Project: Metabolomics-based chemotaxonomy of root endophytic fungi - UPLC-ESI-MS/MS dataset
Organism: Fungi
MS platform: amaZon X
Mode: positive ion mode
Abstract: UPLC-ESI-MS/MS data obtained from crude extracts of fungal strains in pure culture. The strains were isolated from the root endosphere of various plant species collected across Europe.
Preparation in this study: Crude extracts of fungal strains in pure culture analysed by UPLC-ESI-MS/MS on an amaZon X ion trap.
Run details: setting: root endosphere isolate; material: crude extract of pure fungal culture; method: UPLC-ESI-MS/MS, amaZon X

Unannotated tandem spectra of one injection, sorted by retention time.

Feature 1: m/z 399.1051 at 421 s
258.141:0.294, 259.148:0.181, 293.148:0.185, 299.116:0.211, 321.125:0.184, 335.177:0.165, 337.144:0.341, 351.135:0.271, 353.134:0.357, 361.152:0.189, 363.111:0.529, 379.146:0.971, 380.214:0.323, 381.145:1.000

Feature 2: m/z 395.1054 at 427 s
243.088:0.240, 291.139:0.130, 293.127:0.160, 331.156:0.269, 333.183:0.290, 335.191:0.266, 337.132:0.316, 349.132:0.396, 351.166:0.184, 359.203:0.261, 375.194:0.242, 376.190:0.134, 377.158:1.000, 378.183:0.240

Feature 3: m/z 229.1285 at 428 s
109.053:0.050, 157.114:0.045, 169.071:0.570, 170.060:0.110, 171.102:0.161, 175.108:0.064, 183.026:0.191, 185.067:0.081, 187.088:0.671, 196.052:0.227, 208.928:0.064, 209.215:0.056, 211.102:1.000

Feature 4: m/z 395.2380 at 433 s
287.169:0.098, 291.164:0.110, 331.240:0.119, 333.193:0.177, 335.190:0.112, 347.151:0.292, 349.170:0.159, 351.199:0.108, 357.151:0.176, 359.184:0.122, 375.169:1.000, 376.137:0.338, 377.142:0.420, 378.139:0.110

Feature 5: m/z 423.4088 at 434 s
285.068:0.110, 361.072:0.051, 379.137:0.121, 387.116:0.075, 405.149:1.000, 406.112:0.235, 407.166:0.280

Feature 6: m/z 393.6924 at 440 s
241.123:0.075, 265.111:0.068, 287.167:0.202, 317.145:0.062, 329.170:0.145, 333.150:0.153, 334.074:0.072, 347.138:0.243, 348.164:0.092, 349.114:0.059, 357.124:0.278, 375.141:1.000, 376.124:0.300, 377.142:0.151

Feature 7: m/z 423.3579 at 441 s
179.068:0.062, 255.118:0.098, 268.109:0.055, 335.199:0.055, 361.127:0.237, 363.119:0.069, 376.079:0.064, 379.168:0.892, 380.152:0.200, 393.162:0.052, 404.205:0.210, 405.147:1.000, 406.173:0.304, 407.166:0.282

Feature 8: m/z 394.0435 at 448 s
225.130:0.168, 243.133:0.777, 289.170:0.189, 291.062:0.183, 317.215:0.163, 331.228:0.371, 333.142:0.222, 335.177:0.250, 337.171:0.174, 347.246:0.188, 349.195:0.619, 359.160:0.260, 375.135:0.477, 377.134:1.000

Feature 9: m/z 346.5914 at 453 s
310.261:0.112, 328.262:1.000, 329.262:0.215

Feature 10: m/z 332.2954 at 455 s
241.206:0.059, 266.258:0.438, 267.234:0.093, 268.292:0.047, 284.233:1.000, 285.232:0.225, 312.219:0.534, 313.226:0.126, 314.262:0.052

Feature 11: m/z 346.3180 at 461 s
280.271:0.210, 281.261:0.097, 282.293:0.073, 298.294:0.396, 299.256:0.072, 308.268:0.041, 309.212:0.049, 326.225:1.000, 327.230:0.225, 328.271:0.054

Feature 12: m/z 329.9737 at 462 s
241.207:0.063, 266.253:0.502, 282.242:0.098, 284.255:1.000, 285.192:0.043, 310.163:0.074, 312.237:0.437

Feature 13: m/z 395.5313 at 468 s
237.156:0.258, 241.135:0.281, 243.096:0.425, 291.143:0.323, 307.176:0.372, 317.133:0.405, 331.178:0.438, 333.192:0.283, 335.150:0.534, 349.189:0.495, 359.150:0.284, 377.157:1.000, 378.148:0.267, 379.137:0.561

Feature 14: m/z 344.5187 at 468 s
240.186:0.101, 241.193:0.126, 280.250:0.404, 281.234:0.153, 282.296:0.063, 291.191:0.050, 298.262:0.597, 299.272:0.100, 309.219:0.069, 326.246:1.000, 327.193:0.258

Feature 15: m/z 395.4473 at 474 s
241.116:0.231, 243.151:0.403, 289.178:0.140, 291.142:0.165, 317.141:0.200, 331.221:0.234, 333.186:0.143, 335.192:0.292, 349.170:0.467, 350.174:0.132, 359.190:0.350, 377.185:1.000, 378.158:0.324, 379.225:0.137

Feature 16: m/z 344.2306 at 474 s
240.214:1.000, 241.178:0.224, 280.281:0.149, 281.256:0.047, 298.287:0.153, 309.253:0.052, 326.249:0.417, 327.210:0.081

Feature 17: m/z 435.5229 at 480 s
269.078:0.044, 311.087:0.111, 337.125:0.058, 375.206:0.737, 389.192:0.078, 390.180:0.060, 391.180:1.000, 392.134:0.220, 393.164:0.042, 416.156:0.138, 416.674:0.061, 417.144:0.676, 418.074:0.133, 419.146:0.311

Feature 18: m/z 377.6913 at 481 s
275.144:0.216, 291.075:0.174, 293.028:0.113, 303.175:0.209, 315.189:0.131, 317.130:0.309, 319.112:0.309, 331.192:0.564, 333.138:0.384, 335.156:0.247, 341.188:0.146, 349.188:0.162, 359.142:1.000, 360.164:0.130

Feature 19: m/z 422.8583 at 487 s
251.076:0.089, 291.182:0.064, 295.177:0.086, 329.108:0.074, 355.143:1.000, 356.108:0.105, 359.155:0.093, 367.117:0.101, 377.219:0.079, 393.196:0.111, 403.140:0.646, 404.174:0.198, 405.164:0.136, 406.169:0.068

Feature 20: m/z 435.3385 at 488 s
184.081:0.055, 389.185:0.699, 390.213:0.224, 391.174:1.000, 392.208:0.226, 415.155:0.073, 417.170:0.929, 418.139:0.238, 419.173:0.065

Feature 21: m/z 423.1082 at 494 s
166.081:0.334, 241.116:0.127, 279.018:0.121, 295.087:0.601, 339.159:0.169, 351.108:0.459, 355.088:0.392, 369.089:0.421, 377.205:0.135, 379.143:0.230, 393.137:0.170, 403.175:0.657, 404.261:1.000, 405.183:0.502

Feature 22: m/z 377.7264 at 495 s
263.159:0.203, 277.089:0.194, 283.125:0.157, 303.192:0.185, 313.053:0.166, 317.208:0.410, 331.152:0.841, 332.167:0.333, 333.141:0.404, 335.041:0.151, 349.224:0.223, 358.123:0.281, 359.170:1.000, 363.190:0.318

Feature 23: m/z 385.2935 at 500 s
173.118:0.138, 185.114:0.141, 201.134:0.154, 203.063:0.195, 213.180:0.165, 215.110:0.131, 231.148:0.197, 255.079:0.113, 271.072:0.157, 321.221:0.127, 339.257:0.198, 349.236:0.490, 367.189:1.000, 368.209:0.256

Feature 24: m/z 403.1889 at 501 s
135.155:0.047, 201.086:0.126, 215.120:0.065, 231.117:0.053, 247.202:0.049, 273.158:0.047, 339.262:0.089, 349.186:0.161, 350.233:0.047, 367.228:0.584, 368.251:0.172, 384.190:0.083, 385.237:1.000, 386.183:0.221

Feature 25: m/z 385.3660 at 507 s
203.175:0.143, 213.142:0.217, 215.127:0.156, 217.185:0.133, 231.118:0.312, 239.108:0.140, 337.272:0.259, 338.321:0.212, 339.313:0.189, 349.246:0.317, 365.192:0.875, 366.209:0.338, 367.221:1.000, 368.270:0.193

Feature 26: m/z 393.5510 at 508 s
240.999:0.065, 255.157:0.108, 263.157:0.064, 279.106:0.153, 295.047:0.082, 333.151:0.084, 335.171:0.090, 347.193:0.121, 349.144:0.383, 359.230:0.059, 373.061:0.075, 375.131:1.000, 376.129:0.360, 377.103:0.110

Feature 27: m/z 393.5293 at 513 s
255.081:0.550, 279.130:0.153, 295.072:0.088, 305.135:0.106, 331.170:0.187, 333.104:0.163, 334.103:0.101, 337.113:0.108, 347.147:0.223, 349.147:0.227, 357.146:0.213, 375.144:1.000, 376.129:0.336, 377.199:0.288

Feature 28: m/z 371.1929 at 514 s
197.136:0.105, 223.071:0.083, 237.131:0.096, 241.135:0.842, 307.168:0.383, 309.163:0.190, 317.166:0.118, 326.292:0.134, 335.142:0.667, 351.207:0.190, 352.158:0.090, 352.791:0.087, 353.192:1.000, 354.112:0.093

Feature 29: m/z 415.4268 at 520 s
119.107:1.000, 120.081:0.119, 127.063:0.081, 133.062:0.140, 247.081:0.080, 277.049:0.087, 279.106:0.072, 295.036:0.290, 361.188:0.057, 373.131:0.090, 379.244:0.058, 396.269:0.105, 397.203:0.194, 398.158:0.092

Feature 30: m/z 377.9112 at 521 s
279.119:0.070, 283.144:0.084, 299.176:0.080, 313.187:0.063, 315.172:0.075, 317.153:0.122, 319.195:0.154, 331.187:0.593, 332.182:0.143, 333.223:0.059, 341.169:0.239, 342.155:0.079, 359.167:1.000, 360.164:0.270

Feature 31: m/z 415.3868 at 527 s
119.096:1.000, 257.106:0.229, 277.043:0.134, 295.048:0.478, 335.139:0.146, 355.214:0.173, 373.188:0.365, 377.151:0.335, 378.152:0.377, 379.202:0.149, 395.142:0.958, 396.156:0.459, 397.096:0.325, 398.176:0.140

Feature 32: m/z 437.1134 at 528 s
267.122:0.266, 303.102:0.337, 307.170:0.138, 321.105:0.158, 337.179:0.180, 349.051:0.181, 373.173:0.141, 391.197:1.000, 392.137:0.323, 407.169:0.154, 417.146:0.547, 418.191:0.365, 419.203:0.629, 420.279:0.875

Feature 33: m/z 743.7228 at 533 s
220.043:0.110, 355.106:0.147, 395.231:0.190, 422.679:0.051, 423.157:1.000, 424.163:0.241, 494.129:0.074, 512.233:0.140, 513.129:0.058, 675.267:0.231, 676.242:0.070

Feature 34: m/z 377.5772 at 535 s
255.101:0.060, 263.162:0.075, 265.146:0.071, 279.180:0.247, 299.146:0.068, 313.169:0.072, 317.187:0.174, 319.138:0.170, 331.175:0.652, 332.169:0.212, 333.167:0.114, 341.135:0.239, 359.145:1.000, 360.146:0.274

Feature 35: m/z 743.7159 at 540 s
220.066:0.134, 314.199:0.071, 330.234:0.050, 347.101:0.063, 355.123:0.144, 395.242:0.188, 423.171:1.000, 424.195:0.218, 494.240:0.051, 512.199:0.103, 675.266:0.216, 676.244:0.061, 725.352:0.100, 726.338:0.108

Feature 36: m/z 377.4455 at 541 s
275.132:0.108, 279.111:0.216, 293.133:0.120, 299.169:0.090, 315.161:0.087, 317.132:0.117, 319.175:0.195, 331.180:0.615, 332.180:0.235, 333.303:0.105, 341.160:0.249, 359.147:1.000, 360.186:0.188, 361.181:0.251

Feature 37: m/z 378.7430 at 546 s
239.126:0.062, 275.127:0.206, 276.130:0.062, 279.151:0.063, 293.151:0.328, 294.108:0.069, 305.135:0.099, 319.162:0.110, 331.181:0.085, 333.178:0.209, 343.145:0.111, 359.146:0.104, 361.167:1.000, 362.169:0.267

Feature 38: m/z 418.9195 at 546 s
184.072:0.627, 197.031:0.225, 210.966:0.104, 211.960:0.072, 267.074:0.394, 268.104:0.694, 269.125:0.827, 361.106:0.070, 373.122:0.304, 373.269:0.200, 374.088:0.089, 375.192:1.000, 376.080:0.109, 401.146:0.085

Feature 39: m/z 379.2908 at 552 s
275.118:0.301, 293.146:0.421, 294.137:0.091, 305.175:0.083, 319.211:0.206, 331.202:0.162, 333.229:0.239, 334.221:0.085, 337.167:0.558, 338.168:0.093, 343.160:0.116, 359.179:0.288, 361.190:1.000, 362.187:0.168

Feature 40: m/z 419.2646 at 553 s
184.044:0.281, 197.061:0.264, 267.116:0.230, 268.111:0.557, 269.052:0.432, 361.253:0.204, 373.184:0.748, 374.197:0.304, 375.171:1.000, 376.106:0.254, 383.213:0.220, 400.151:0.316, 401.234:0.538, 403.144:0.704

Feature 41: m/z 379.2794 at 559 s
275.120:0.248, 287.138:0.102, 293.106:0.383, 305.189:0.110, 317.189:0.082, 319.154:0.164, 331.168:0.253, 333.197:0.219, 337.225:0.145, 343.179:0.113, 359.178:0.318, 360.180:0.094, 361.168:1.000, 362.215:0.152

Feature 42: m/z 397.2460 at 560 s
243.136:0.090, 245.154:0.098, 247.194:0.165, 293.138:0.183, 326.249:0.107, 333.216:0.789, 337.191:0.291, 349.207:0.096, 350.238:0.082, 351.173:0.354, 361.200:0.354, 377.162:0.378, 378.157:0.260, 379.152:1.000

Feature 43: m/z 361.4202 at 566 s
201.161:0.061, 239.145:0.051, 247.092:0.116, 275.121:1.000, 276.114:0.161, 299.088:0.046, 300.217:0.080, 315.223:0.092, 316.186:0.050, 319.173:0.054, 333.206:0.197, 342.205:0.157, 343.177:0.296, 344.164:0.059

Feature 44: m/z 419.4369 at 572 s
184.061:0.484, 185.068:0.119, 197.052:0.198, 211.125:0.142, 267.042:0.314, 268.108:1.000, 269.102:0.695, 270.151:0.131, 318.313:0.480, 374.134:0.169, 375.172:0.375, 376.201:0.198, 400.310:0.199, 401.151:0.299

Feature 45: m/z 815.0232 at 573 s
417.164:0.577, 419.186:0.933, 437.175:0.195, 733.200:0.157, 760.423:0.162, 778.239:0.160, 779.350:0.212, 794.331:0.305, 794.514:0.148, 795.424:0.655, 796.121:0.153, 796.462:0.351, 797.372:1.000, 798.377:0.296

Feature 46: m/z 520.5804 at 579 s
184.060:0.979, 185.005:0.059, 502.297:1.000, 503.346:0.240, 504.360:0.068

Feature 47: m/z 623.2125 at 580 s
351.058:0.067, 369.118:0.427, 423.162:1.000, 424.161:0.255, 441.175:0.179, 477.258:0.416, 478.231:0.073, 495.210:0.479, 551.145:0.769, 552.148:0.134, 553.147:0.058, 569.200:0.656, 570.147:0.238, 576.133:0.074

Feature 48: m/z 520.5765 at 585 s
184.042:0.671, 185.022:0.044, 502.285:1.000, 503.298:0.247, 504.312:0.063

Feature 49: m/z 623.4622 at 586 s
349.162:0.168, 369.128:0.307, 423.182:0.704, 424.311:0.183, 477.238:0.389, 495.276:0.244, 551.238:0.650, 552.193:0.224, 569.196:0.248, 578.206:0.142, 604.269:0.619, 605.263:1.000, 606.258:0.480, 607.313:0.169

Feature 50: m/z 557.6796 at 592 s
261.214:0.241, 279.162:0.800, 327.167:0.167, 403.284:0.232, 416.172:0.192, 496.319:0.170, 499.181:0.203, 521.434:0.343, 522.371:0.208, 538.302:0.531, 539.386:1.000, 540.293:0.835, 540.913:0.154, 541.315:0.305

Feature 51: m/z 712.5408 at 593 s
353.055:0.043, 354.140:0.043, 369.162:0.045, 413.236:0.066, 414.206:0.077, 415.154:0.055, 417.216:0.078, 600.298:0.143, 692.388:0.171, 693.345:0.177, 694.406:1.000, 695.394:0.364, 696.421:0.116, 710.376:0.164

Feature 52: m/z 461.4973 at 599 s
255.171:0.131, 304.110:0.055, 305.104:0.503, 306.103:0.066, 332.309:0.040, 407.199:0.042, 425.256:0.254, 426.218:0.057, 427.266:0.053, 442.311:0.139, 443.266:1.000, 444.279:0.310, 445.201:0.438

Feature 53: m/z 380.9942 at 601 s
211.138:0.197, 229.145:0.179, 239.089:0.172, 267.116:0.227, 275.062:0.216, 293.151:0.559, 319.183:0.210, 321.189:0.463, 333.144:0.228, 335.193:0.251, 337.218:0.177, 361.191:1.000, 362.150:0.209, 363.192:0.943

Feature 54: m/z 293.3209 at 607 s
109.097:0.253, 137.085:0.828, 138.076:0.060, 147.136:0.099, 155.075:0.054, 161.140:0.053, 163.081:0.056, 165.105:0.528, 191.082:0.062, 229.164:0.093, 239.173:0.145, 257.140:0.152, 275.167:1.000, 276.179:0.102

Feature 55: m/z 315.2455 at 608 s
109.084:0.229, 183.092:0.576, 239.209:0.172, 255.120:0.234, 257.147:0.229, 267.165:0.222, 268.117:0.192, 279.225:0.639, 283.959:0.220, 295.161:1.000, 296.252:0.450, 297.138:0.295, 299.135:0.416, 313.178:0.204

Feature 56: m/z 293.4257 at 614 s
107.110:0.105, 109.083:0.162, 135.928:0.083, 137.075:0.384, 165.103:0.321, 173.117:0.096, 209.067:0.099, 223.140:0.110, 239.175:0.116, 249.098:0.081, 257.154:0.095, 259.230:0.127, 275.123:1.000, 277.206:0.346

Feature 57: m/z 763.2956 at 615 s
423.199:0.102, 441.181:0.176, 495.183:0.097, 545.184:0.179, 563.173:0.131, 665.220:0.206, 681.149:0.095, 691.183:0.386, 692.212:0.172, 719.257:1.000, 720.297:0.423, 743.338:0.131, 744.325:0.142, 745.291:0.127

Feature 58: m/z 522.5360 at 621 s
184.047:0.912, 185.027:0.070, 451.186:0.050, 504.314:1.000, 505.321:0.213

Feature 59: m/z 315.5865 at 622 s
109.084:0.208, 113.005:0.154, 147.116:0.291, 149.016:0.354, 149.893:0.131, 206.016:0.406, 253.153:1.000, 254.180:0.419, 255.078:0.326, 263.185:0.151, 271.096:0.175, 295.168:0.194, 296.306:0.278, 297.165:0.197

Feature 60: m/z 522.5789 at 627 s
184.059:0.321, 504.315:1.000, 505.300:0.291

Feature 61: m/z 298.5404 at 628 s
109.012:0.223, 168.959:0.190, 207.086:0.191, 217.990:0.204, 221.053:0.221, 237.068:0.344, 241.022:0.484, 245.248:0.632, 249.240:0.187, 257.146:0.263, 265.334:0.375, 279.276:1.000, 281.247:0.756, 286.834:0.521

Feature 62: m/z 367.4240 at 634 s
187.158:0.185, 215.126:0.149, 225.139:0.181, 227.167:1.000, 228.132:0.357, 229.189:0.418, 251.140:0.141, 253.198:0.187, 297.149:0.149, 307.209:0.200, 311.171:0.154, 321.209:0.693, 322.222:0.165, 349.208:0.338

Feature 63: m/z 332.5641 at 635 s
240.263:1.000, 241.206:0.172, 313.201:0.126, 314.278:0.107, 315.170:0.043

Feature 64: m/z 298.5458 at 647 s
163.115:0.078, 183.095:0.146, 184.139:0.250, 193.084:0.070, 223.084:0.105, 233.272:0.077, 234.209:0.065, 253.084:0.098, 261.240:0.223, 262.218:0.168, 267.147:0.092, 268.240:0.078, 270.241:0.281, 279.152:1.000

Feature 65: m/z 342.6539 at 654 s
159.116:0.258, 173.141:0.282, 187.140:0.371, 215.120:0.726, 227.153:0.673, 228.173:0.221, 229.188:0.456, 237.127:0.223, 255.122:0.300, 267.220:0.273, 269.156:0.285, 307.208:0.735, 323.234:0.485, 325.201:1.000

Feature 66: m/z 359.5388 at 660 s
173.079:0.055, 213.117:0.077, 231.142:0.239, 237.114:0.118, 265.181:0.059, 267.186:0.153, 295.234:0.133, 305.183:0.120, 313.205:0.131, 323.216:0.569, 324.172:0.151, 331.247:0.096, 341.210:1.000, 342.207:0.195

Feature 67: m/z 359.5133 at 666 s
184.207:0.077, 213.198:0.070, 231.141:0.168, 243.081:0.072, 245.146:0.081, 267.172:0.140, 283.184:0.067, 295.170:0.069, 305.162:0.122, 313.269:0.076, 323.218:0.403, 340.327:0.107, 341.186:1.000, 342.192:0.143

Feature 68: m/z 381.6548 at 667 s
123.975:0.110, 177.036:0.121, 216.120:0.111, 227.150:0.179, 277.172:0.106, 286.351:0.086, 309.229:0.323, 334.186:0.325, 335.266:0.093, 344.216:0.092, 346.215:0.088, 362.272:0.265, 363.213:0.744, 364.234:1.000

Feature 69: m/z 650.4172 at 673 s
236.040:1.000, 237.086:0.178, 238.023:0.122, 294.109:0.135, 548.365:0.102, 574.392:0.056, 604.371:0.109, 605.421:0.043, 631.370:0.040, 632.359:0.071, 633.398:0.044

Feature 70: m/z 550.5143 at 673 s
236.035:1.000, 237.011:0.153, 238.066:0.096, 294.091:0.153, 504.352:0.047, 532.312:0.054

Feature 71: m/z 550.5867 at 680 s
236.046:1.000, 237.043:0.200, 238.072:0.102, 294.089:0.152, 295.065:0.061, 298.152:0.067, 377.225:0.063, 395.347:0.061, 405.360:0.099, 438.181:0.063, 494.059:0.068, 532.450:0.070, 533.233:0.368, 534.300:0.063

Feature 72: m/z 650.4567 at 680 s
236.069:1.000, 238.099:0.095, 294.058:0.127, 335.102:0.130, 505.376:0.077, 548.321:0.080, 575.378:0.075, 604.092:0.117, 604.338:0.114, 630.407:0.091, 631.375:0.261, 632.426:0.144, 633.347:0.199, 634.503:0.104

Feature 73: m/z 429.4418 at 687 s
311.314:1.000, 312.327:0.116, 329.197:0.056, 386.286:0.066, 410.251:0.125, 411.319:0.076, 412.335:0.046, 420.152:0.090

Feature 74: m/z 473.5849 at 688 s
305.074:0.147, 373.120:0.169, 377.153:0.940, 378.092:0.279, 412.397:0.129, 437.280:0.239, 438.134:0.174, 445.218:1.000, 446.238:0.398, 454.334:0.609, 455.306:0.916, 456.222:0.377, 464.255:0.472, 464.766:0.279

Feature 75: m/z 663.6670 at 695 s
218.049:0.099, 236.106:0.086, 336.135:0.674, 337.089:0.149, 338.114:0.090, 367.174:0.089, 449.214:0.217, 481.188:0.397, 543.399:0.361, 544.296:0.105, 549.270:1.000, 550.226:0.218, 644.371:0.127, 646.326:0.097

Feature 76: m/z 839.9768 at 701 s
637.348:0.286, 657.197:0.348, 658.355:0.290, 751.564:0.380, 795.541:0.313, 818.144:0.236, 818.476:0.424, 819.490:1.000, 820.537:0.302

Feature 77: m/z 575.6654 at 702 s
393.123:0.146, 455.241:0.206, 516.364:0.153, 527.304:0.121, 530.779:0.158, 531.321:0.127, 532.320:1.000, 550.353:0.150, 551.297:0.253, 556.449:0.229, 557.461:0.150, 558.065:0.117, 558.350:0.213, 561.741:0.138

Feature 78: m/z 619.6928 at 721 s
438.143:0.352, 499.434:0.495, 531.311:0.588, 559.349:0.400, 560.159:0.591, 561.322:0.515, 578.240:0.358, 582.341:1.000, 583.087:0.396, 600.305:0.405, 601.194:0.689, 601.430:0.428, 602.381:0.960, 603.299:0.544

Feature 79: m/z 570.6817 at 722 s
371.187:0.202, 552.394:0.088, 553.344:1.000, 554.320:0.314

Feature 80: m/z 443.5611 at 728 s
261.106:0.215, 283.147:0.350, 301.203:0.210, 311.300:0.189, 343.023:0.215, 349.272:0.170, 383.216:0.257, 385.323:0.205, 397.319:0.217, 409.164:0.296, 424.256:0.540, 425.272:0.870, 426.288:0.711, 427.243:1.000

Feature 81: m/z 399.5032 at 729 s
255.165:0.368, 263.199:0.468, 299.187:0.410, 300.107:0.307, 313.132:0.343, 337.122:0.314, 339.269:0.356, 341.248:0.321, 354.270:0.303, 367.214:0.926, 368.258:0.476, 379.260:0.629, 380.356:0.420, 381.268:1.000

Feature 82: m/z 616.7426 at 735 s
499.326:0.054, 579.520:0.054, 580.431:1.000, 581.459:0.469, 582.379:0.058, 583.406:0.071, 596.453:0.052, 597.402:0.221, 598.425:0.352, 598.775:0.045, 599.384:0.135, 601.223:0.135

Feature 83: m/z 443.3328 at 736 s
186.143:1.000, 187.178:0.128, 213.083:0.068, 282.328:0.097, 300.291:0.384, 385.275:0.046, 405.239:0.067, 406.377:0.046, 407.277:0.050, 423.307:0.141, 424.257:0.135, 424.473:0.151, 425.332:0.184, 426.294:0.083

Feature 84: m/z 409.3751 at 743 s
195.071:0.099, 211.140:0.669, 212.149:0.122, 227.160:0.092, 251.181:0.098, 265.083:0.088, 267.111:0.100, 269.145:1.000, 270.182:0.198, 285.205:0.228, 321.139:0.098, 351.211:0.109, 391.236:0.361, 392.335:0.113

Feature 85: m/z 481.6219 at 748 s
355.189:1.000, 356.195:0.243, 453.332:0.280

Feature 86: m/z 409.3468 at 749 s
183.008:0.128, 211.081:0.265, 213.172:0.152, 265.122:0.147, 267.141:0.297, 269.136:0.544, 281.135:0.242, 283.150:0.215, 285.207:0.231, 295.184:0.188, 373.235:0.155, 389.215:0.179, 390.262:0.151, 391.247:1.000

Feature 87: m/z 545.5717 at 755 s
271.088:0.565, 317.319:0.631, 383.230:1.000, 432.273:0.462, 435.333:0.476, 443.334:0.636, 487.401:0.459, 489.368:0.488, 501.271:0.709, 526.218:0.743, 526.405:0.455, 527.334:0.967, 528.978:0.460, 529.349:0.768

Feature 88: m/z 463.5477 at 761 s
351.182:0.081, 355.179:0.901, 356.220:0.235, 357.288:0.057, 403.383:0.056, 405.315:0.117, 419.242:0.041, 445.293:0.216, 446.330:0.091, 447.245:1.000

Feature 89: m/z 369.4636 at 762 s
104.897:0.125, 110.054:0.565, 132.147:0.262, 200.053:0.161, 206.210:0.134, 287.008:0.239, 292.116:0.152, 297.084:0.192, 324.288:1.000, 325.264:0.744, 328.053:0.168, 351.266:0.447, 352.185:0.173, 352.305:0.126

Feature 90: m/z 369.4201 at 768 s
187.121:0.210, 189.132:0.164, 203.186:0.170, 213.138:0.181, 227.163:0.272, 245.128:0.192, 255.142:0.304, 273.160:0.225, 299.124:0.242, 309.243:0.928, 313.254:0.189, 323.197:0.185, 327.178:0.173, 351.199:1.000

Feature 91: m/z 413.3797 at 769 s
145.114:0.266, 212.161:0.302, 213.126:0.182, 225.100:0.238, 227.201:0.167, 240.274:0.346, 275.189:0.270, 286.067:0.194, 287.157:0.178, 393.263:0.833, 394.427:0.954, 395.235:1.000, 396.273:0.559, 396.476:0.179
